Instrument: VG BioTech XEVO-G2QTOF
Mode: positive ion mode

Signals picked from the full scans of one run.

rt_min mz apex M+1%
3.98 164.067 2.1e2 -
3.98 501.246 1.3e2 -
3.99 500.271 7.9e2 -
3.99 274.108 4.6e2 -
3.99 503.193 4.3e2 33
3.99 498.256 3.8e2 -
3.99 209.116 2.7e2 -
3.99 234.076 2.2e2 -
3.99 570.253 1.8e2 -
3.99 533.223 1.8e2 -
3.99 181.119 1.5e2 -
4.00 569.238 3.6e2 -
4.00 235.169 2.7e2 -
4.00 151.075 2.7e2 -
4.00 1104.597 2.2e2 -
4.00 471.275 1.9e2 -
4.00 220.180 1.7e2 -
4.00 263.155 1.5e2 -
4.00 169.086 6.5e2 -
4.00 498.265 3.2e2 -
4.00 624.289 2.9e2 -
4.00 321.144 2.5e2 -
4.00 224.169 1.9e2 -
4.00 471.263 1.8e2 -
4.00 141.090 1.3e2 -
4.01 263.149 1.6e2 -
4.01 127.042 1.6e2 -
4.01 502.289 1.5e2 -
4.01 371.202 1.4e2 -
4.02 158.961 7.0e2 -
4.02 225.147 4.2e2 -
4.02 217.159 3.2e2 -
4.02 169.978 2.0e2 -
4.02 689.265 1.9e2 -
4.02 227.167 1.6e2 -
4.02 435.252 1.4e2 -
4.02 810.350 2.6e2 -
4.02 433.147 2.5e2 -
4.02 621.359 2.0e2 -
4.02 675.313 1.4e2 -
4.03 233.153 3.3e2 -
4.03 358.204 3.3e2 -
4.03 471.259 2.0e2 -
4.03 460.312 1.9e2 -
4.03 199.147 1.7e2 -
4.03 110.020 2.8e2 -
4.03 583.205 2.4e2 54
4.03 612.176 2.3e2 -
4.03 233.148 2.1e2 -
4.03 812.367 1.7e2 -
4.03 207.062 1.4e2 -
4.03 151.078 1.4e2 -
4.03 743.321 1.3e2 -
4.03 459.313 7.1e2 28
4.03 688.262 5.3e2 -
4.03 423.285 5.2e2 -
4.03 195.064 3.6e2 -
4.03 111.020 3.5e2 -
4.03 585.240 2.1e2 -
4.03 395.212 1.3e2 -
4.04 801.447 2.3e2 -
4.04 885.342 1.3e2 85
4.04 163.111 1.3e2 -
4.04 590.279 3.2e2 -
4.04 492.198 3.1e2 -
4.04 130.967 3.1e2 -
4.04 135.075 2.4e2 -
4.04 439.276 1.5e2 -
4.04 608.260 1.3e2 -
4.04 135.082 4.2e2 -
4.04 1072.601 2.2e2 -
4.04 601.232 1.7e2 -
4.04 1072.346 1.6e2 -
4.04 207.139 1.5e2 -
4.05 459.319 4.6e2 43
4.05 492.210 3.5e2 -
4.05 492.190 2.8e2 -
4.05 485.238 1.7e2 -
4.05 464.336 1.5e2 -
4.05 431.209 1.3e2 -
4.05 171.996 1.3e2 -
4.05 654.252 3.1e2 -
4.05 333.155 2.8e2 -
4.05 701.147 2.1e2 -
4.05 109.027 1.4e2 -
4.05 672.264 1.2e2 -
4.06 752.325 5.1e2 -
4.06 541.204 3.4e2 -
4.06 161.131 2.6e2 -
4.06 541.220 1.5e2 -
4.06 207.100 1.5e2 -
4.06 231.052 2.8e2 -
4.06 469.244 2.8e2 -
4.06 465.094 2.7e2 -
4.06 325.103 2.7e2 -
4.06 308.120 2.5e2 -
4.06 500.281 2.3e2 -
4.06 153.127 1.8e2 -
4.06 427.313 1.6e2 -
4.06 227.162 1.5e2 -
4.06 771.474 1.4e2 -
4.07 465.104 5.8e2 -
4.07 915.495 5.1e2 -
4.07 431.202 3.7e2 -
4.07 301.184 3.1e2 -
4.07 501.290 3.0e2 -
4.07 950.538 2.6e2 -
4.07 199.150 1.6e2 -
4.07 211.133 1.5e2 -
4.11 933.498 7.9e2 -
4.11 557.384 7.5e2 -
4.11 916.503 6.3e2 -
4.11 325.115 6.0e2 -
4.11 271.204 4.1e2 -
4.11 592.410 3.8e2 -
4.11 209.156 1.7e2 -
4.11 537.371 1.5e2 -
4.13 753.334 4.8e2 69
4.13 209.117 2.7e2 -
4.13 273.131 1.9e2 -
4.13 221.191 1.2e2 -
4.14 203.179 6.0e2 -
4.14 358.210 2.3e2 -
4.14 449.216 2.2e2 -
4.14 487.268 2.1e2 -
4.14 181.123 1.4e2 -
4.15 175.148 6.1e2 -
4.15 178.056 1.4e2 -
4.17 565.209 6.6e2 -
4.17 237.186 3.2e2 -
4.17 159.114 1.5e2 -
4.18 633.122 3.7e2 -
4.18 441.281 3.6e2 -
4.18 309.117 3.6e2 -
4.19 506.200 6.4e2 -
4.19 638.372 4.1e2 -
4.23 459.304 7.9e2 35
4.23 85.029 4.2e2 -
4.23 221.184 1.5e2 -
4.25 127.039 5.6e2 -
4.25 442.283 4.8e2 -
4.25 97.029 3.2e2 -
4.25 440.252 2.9e2 -
4.25 439.264 2.3e2 -
4.26 814.295 4.8e2 -
4.26 622.269 4.0e2 -
4.26 591.293 2.5e2 -
4.26 599.211 2.2e2 -
4.26 579.413 2.1e2 -
4.26 121.064 1.8e2 -
4.26 754.337 1.6e2 -
4.28 521.371 5.6e2 -
4.28 197.116 3.8e2 -
4.28 457.282 3.7e2 -
4.28 381.139 1.7e2 -
4.28 574.281 1.6e2 -
4.28 283.166 1.4e2 -
4.29 371.211 7.2e2 -
4.29 510.213 7.0e2 -
4.29 254.153 6.5e2 -
4.29 467.245 3.9e2 -
4.29 423.286 3.7e2 -
4.29 473.279 3.4e2 -
4.29 492.192 1.6e2 -
4.30 253.179 6.5e2 -
4.30 421.274 5.4e2 -
4.30 607.270 3.5e2 -
4.30 594.297 3.0e2 -
4.30 485.260 2.7e2 -
4.30 590.267 2.6e2 -
4.30 406.203 2.5e2 -
4.30 590.290 2.3e2 -
4.30 344.142 2.2e2 -
4.30 622.288 1.9e2 -
4.31 235.170 7.7e2 -
4.31 466.196 4.1e2 -
4.31 612.306 2.7e2 -
4.31 267.175 2.5e2 -
4.31 421.257 2.1e2 -
4.31 611.319 2.1e2 -
4.31 470.242 1.8e2 -
4.32 527.209 4.9e2 -
4.32 439.285 4.2e2 39
4.32 344.153 3.4e2 -
4.32 453.255 2.0e2 -
4.32 169.981 1.5e2 -
4.32 397.221 1.3e2 -
4.35 659.381 4.8e2 -
4.35 587.248 4.0e2 -
4.35 233.154 3.7e2 -
4.35 195.066 3.4e2 -
4.35 123.081 3.0e2 -
4.35 283.171 2.9e2 -
4.35 451.232 2.9e2 -
4.35 393.321 2.7e2 -
4.35 231.049 2.5e2 -
4.35 565.211 2.3e2 -
4.35 606.291 2.0e2 -
4.37 133.102 5.6e2 -
4.37 213.077 5.1e2 -
